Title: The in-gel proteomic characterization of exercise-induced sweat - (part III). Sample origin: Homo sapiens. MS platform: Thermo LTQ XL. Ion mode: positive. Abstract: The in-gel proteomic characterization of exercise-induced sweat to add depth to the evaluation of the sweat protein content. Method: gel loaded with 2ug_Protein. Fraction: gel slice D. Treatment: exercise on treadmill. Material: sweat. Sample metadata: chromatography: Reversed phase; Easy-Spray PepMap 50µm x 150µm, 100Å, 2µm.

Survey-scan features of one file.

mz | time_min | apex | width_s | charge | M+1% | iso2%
1184.080 | 58.00 | 1.1e4 | 58 | 2 | 72 | -
951.201 | 58.00 | 8.2e3 | 56 | - | - | -
1220.777 | 58.00 | 7.8e3 | 34 | - | - | -
954.205 | 58.00 | 7.5e3 | 58 | - | - | -
1345.241 | 58.00 | 7.1e3 | 42 | - | - | -
1731.402 | 58.00 | 7.0e3 | 42 | 3 | 221 | -
987.673 | 58.00 | 6.7e3 | 56 | - | - | -
1622.698 | 58.00 | 5.7e3 | 63 | - | - | -
866.955 | 58.00 | 5.5e3 | 78 | - | - | -
1009.944 | 58.00 | 5.3e3 | 58 | - | - | -
1295.648 | 58.00 | 4.6e3 | 78 | - | - | -
1009.184 | 58.15 | 1.1e4 | 50 | - | - | -
902.726 | 58.15 | 9.3e3 | 50 | - | - | -
883.870 | 58.15 | 8.1e3 | 42 | - | - | -
1306.056 | 58.15 | 8.1e3 | 78 | - | - | -
397.243 | 58.15 | 8.0e3 | 45 | - | - | -
919.960 | 58.15 | 4.9e3 | 42 | - | - | -
367.232 | 58.41 | 2.7e4 | 30 | - | - | -
385.243 | 58.41 | 2.0e4 | 30 | - | - | -
411.258 | 58.41 | 1.6e4 | 30 | - | - | -
425.274 | 58.41 | 1.6e4 | 30 | - | - | -
427.117 | 58.41 | 1.5e4 | 22 | - | - | -
381.248 | 58.41 | 1.4e4 | 30 | - | - | -
429.269 | 58.41 | 1.4e4 | 30 | - | - | -
499.311 | 58.41 | 1.3e4 | 30 | - | - | -
469.300 | 58.41 | 1.3e4 | 30 | - | - | -
455.284 | 58.41 | 1.3e4 | 38 | - | - | -
557.352 | 58.41 | 1.2e4 | 30 | - | - | -
473.294 | 58.41 | 1.1e4 | 30 | - | - | -
351.216 | 58.41 | 9.9e3 | 30 | - | - | -
371.227 | 58.41 | 8.1e3 | 30 | - | - | -
369.227 | 58.41 | 6.2e3 | 22 | - | - | -
409.256 | 58.41 | 5.2e3 | 22 | - | - | -
371.279 | 58.53 | 1.2e4 | 37 | - | - | -
634.273 | 58.65 | 2.4e4 | 29 | - | - | -
369.263 | 58.65 | 1.5e4 | 37 | - | - | -
404.300 | 58.65 | 4.8e3 | 37 | - | - | -
352.339 | 58.76 | 2.1e4 | 45 | 1 | 20 | -
397.201 | 58.76 | 1.1e4 | 30 | - | - | -
362.290 | 58.89 | 1.4e4 | 31 | - | - | -
367.245 | 59.03 | 1.1e4 | 33 | 1 | 20 | -
664.461 | 59.16 | 2.5e4 | 33 | - | - | -
603.408 | 59.16 | 6.6e3 | 33 | - | - | -
779.513 | 59.16 | 5.2e3 | 58 | - | - | -
355.284 | 59.30 | 3.2e4 | 25 | 1 | 22 | -
375.310 | 59.30 | 1.1e4 | 25 | - | - | -
397.291 | 59.30 | 9.6e3 | 34 | - | - | -
358.303 | 59.30 | 4.9e3 | 25 | - | - | -
563.375 | 59.30 | 7.0e2 | 58 | - | - | -
395.276 | 59.44 | 3.5e4 | 42 | - | - | -
815.511 | 59.44 | 1.5e4 | 25 | 1 | 42 | -
810.556 | 59.44 | 1.2e4 | 25 | 1 | 50 | -
881.579 | 59.44 | 7.4e3 | 34 | - | - | -
859.537 | 59.44 | 6.1e3 | 25 | 1 | 36 | -
898.609 | 59.44 | 3.5e3 | 42 | 1 | 53 | -
942.634 | 59.44 | 2.0e3 | 42 | - | - | -
399.272 | 59.44 | 1.3e3 | 83 | - | - | -
595.380 | 59.58 | 2.9e4 | 25 | 1 | 32 | -
551.354 | 59.58 | 2.4e4 | 25 | 1 | 25 | -
507.327 | 59.58 | 1.4e4 | 25 | 1 | 28 | -
882.578 | 59.58 | 1.1e4 | 34 | 1 | 55 | -
794.525 | 59.58 | 6.6e3 | 42 | - | - | -
463.302 | 59.58 | 6.4e3 | 25 | - | - | -
926.604 | 59.58 | 3.7e3 | 42 | - | - | -
573.398 | 59.58 | 1.6e3 | 42 | - | - | -
547.380 | 59.58 | 1.5e3 | 25 | - | - | -
590.425 | 59.58 | 1.2e3 | 50 | - | - | -
529.372 | 59.58 | 9.0e2 | 50 | - | - | -
667.401 | 59.72 | 9.4e3 | 34 | - | - | -
711.427 | 59.72 | 7.7e3 | 34 | - | - | -
755.453 | 59.72 | 6.4e3 | 25 | - | - | -
653.422 | 59.72 | 2.3e3 | 25 | - | - | -
517.369 | 59.86 | 1.9e4 | 25 | - | - | -
561.396 | 59.86 | 9.6e3 | 50 | - | - | -
707.493 | 59.86 | 1.3e3 | 33 | - | - | -
639.628 | 60.00 | 2.2e3 | 42 | - | - | -
619.438 | 60.00 | 1.7e3 | 33 | - | - | -
352.339 | 60.14 | 2.1e4 | 49 | 1 | 21 | -
712.250 | 60.14 | 1.1e4 | 41 | 1 | 49 | -
804.276 | 60.14 | 8.2e3 | 33 | 1 | 51 | -
398.241 | 60.14 | 6.1e3 | 33 | - | - | -
790.588 | 60.14 | 3.3e3 | 41 | - | - | -
441.296 | 60.14 | 3.2e3 | 33 | - | - | -
750.498 | 60.14 | 2.6e3 | 42 | - | - | -
746.562 | 60.14 | 2.3e3 | 41 | - | - | -
407.276 | 60.14 | 8.3e2 | 75 | - | - | -
427.302 | 60.28 | 2.0e4 | 24 | - | - | -
381.279 | 60.28 | 1.7e4 | 41 | 1 | 16 | -
397.274 | 60.28 | 3.4e3 | 25 | - | - | -
663.449 | 60.28 | 2.8e3 | 41 | - | - | -
411.122 | 60.28 | 2.7e3 | 33 | - | - | -
395.258 | 60.28 | 2.3e3 | 41 | - | - | -
866.955 | 60.41 | 4.5e3 | 41 | - | - | -
433.330 | 60.41 | 4.4e3 | 33 | - | - | -
371.101 | 60.55 | 3.0e4 | 41 | 1 | 19 | 15
1078.745 | 60.55 | 2.3e4 | 33 | - | - | -
1226.762 | 60.55 | 9.3e3 | 25 | - | - | -
1308.791 | 60.55 | 8.9e3 | 42 | - | - | -
1222.271 | 60.55 | 8.5e3 | 65 | 2 | 84 | -
1308.035 | 60.55 | 8.4e3 | 25 | 2 | 108 | -
1306.306 | 60.55 | 6.8e3 | 58 | 1 | 91 | -
1303.561 | 60.55 | 5.8e3 | 42 | 2 | 88 | -
1345.248 | 60.55 | 5.2e3 | 50 | - | - | -
1216.526 | 60.69 | 1.8e4 | 50 | 2 | 117 | -
1222.522 | 60.69 | 6.1e3 | 33 | - | - | -
1298.300 | 60.69 | 4.6e3 | 65 | - | - | -
1302.807 | 60.69 | 4.4e3 | 58 | - | - | -
1225.290 | 60.69 | 4.1e3 | 58 | - | - | -
950.701 | 60.82 | 2.7e4 | 66 | - | - | -
1298.803 | 60.82 | 2.0e4 | 50 | - | - | -
984.872 | 60.82 | 1.7e4 | 25 | - | - | -
1298.552 | 60.82 | 1.5e4 | 50 | 2 | 152 | -
1299.303 | 60.82 | 1.4e4 | 65 | - | - | -
1202.074 | 60.82 | 1.4e4 | 34 | - | - | -
985.071 | 60.82 | 1.3e4 | 42 | - | - | -
1201.322 | 60.82 | 1.1e4 | 42 | 2 | 107 | -
760.769 | 60.82 | 1.0e4 | 25 | - | - | -
1205.076 | 60.82 | 9.8e3 | 34 | 2 | 150 | -
961.460 | 60.82 | 9.7e3 | 57 | - | - | -
1221.031 | 60.82 | 7.9e3 | 50 | - | - | -
1306.557 | 60.82 | 5.9e3 | 58 | - | - | -
761.169 | 60.82 | 5.7e3 | 42 | - | - | -
1307.059 | 60.82 | 3.8e3 | 65 | - | - | -
657.234 | 60.82 | 3.4e3 | 50 | - | - | -
927.651 | 60.97 | 3.7e4 | 42 | - | - | -
1113.581 | 60.97 | 2.7e4 | 34 | - | - | -
927.984 | 60.97 | 2.6e4 | 48 | - | - | -
927.485 | 60.97 | 2.4e4 | 48 | 3 | 87 | -
1116.180 | 60.97 | 2.3e4 | 34 | - | - | -
1112.580 | 60.97 | 2.2e4 | 42 | - | - | -
1116.381 | 60.97 | 1.7e4 | 42 | - | - | -
1115.977 | 60.97 | 1.5e4 | 34 | - | - | -
1390.722 | 60.97 | 1.5e4 | 34 | 2 | 119 | -
1116.581 | 60.97 | 1.4e4 | 34 | - | - | -
930.317 | 60.97 | 9.8e3 | 61 | - | - | -
1112.380 | 60.97 | 9.8e3 | 42 | - | - | -
964.464 | 60.97 | 8.7e3 | 57 | - | - | -
1390.474 | 60.97 | 7.4e3 | 42 | 2 | 189 | -
1221.284 | 60.97 | 6.5e3 | 50 | - | - | -
1303.059 | 60.97 | 5.3e3 | 57 | - | - | -
924.980 | 60.97 | 4.8e3 | 48 | - | - | -
1109.974 | 60.97 | 4.2e3 | 42 | - | - | -
1223.019 | 60.97 | 3.4e3 | 57 | - | - | -
927.318 | 61.11 | 1.0e4 | 61 | 1 | 72 | -
1216.276 | 61.11 | 9.1e3 | 50 | 2 | 226 | -
393.297 | 61.11 | 4.9e3 | 99 | - | - | -
802.262 | 61.25 | 3.9e3 | 42 | - | - | -
413.266 | 61.62 | 2.3e3 | 46 | - | - | -
371.162 | 61.68 | 5.0e3 | 61 | - | - | -
367.992 | 61.84 | 2.8e3 | 65 | - | - | -
376.899 | 61.89 | 1.8e3 | 30 | - | - | -
476.002 | 62.20 | 7.8e2 | 23 | - | - | -
353.242 | 62.51 | 4.3e2 | 59 | - | - | -
350.788 | 63.01 | 9.9e2 | 45 | - | - | -
686.200 | 63.18 | 8.3e2 | 19 | - | - | -
669.174 | 63.18 | 5.5e2 | 40 | - | - | -
522.134 | 63.20 | 1.1e3 | 84 | - | - | -
799.183 | 63.20 | 7.9e2 | 38 | - | - | -
376.844 | 63.20 | 7.8e2 | 21 | - | - | -
351.895 | 63.20 | 6.7e2 | 32 | - | - | -
448.099 | 63.20 | 5.1e2 | 69 | - | - | -
685.202 | 63.24 | 8.4e2 | 88 | - | - | -
965.250 | 63.24 | 7.5e2 | 92 | - | - | -
433.889 | 63.24 | 7.3e2 | 19 | - | - | -
374.831 | 63.24 | 7.3e2 | 34 | - | - | -
384.916 | 63.24 | 6.3e2 | 19 | - | - | -
350.810 | 63.29 | 7.9e2 | 25 | - | - | -
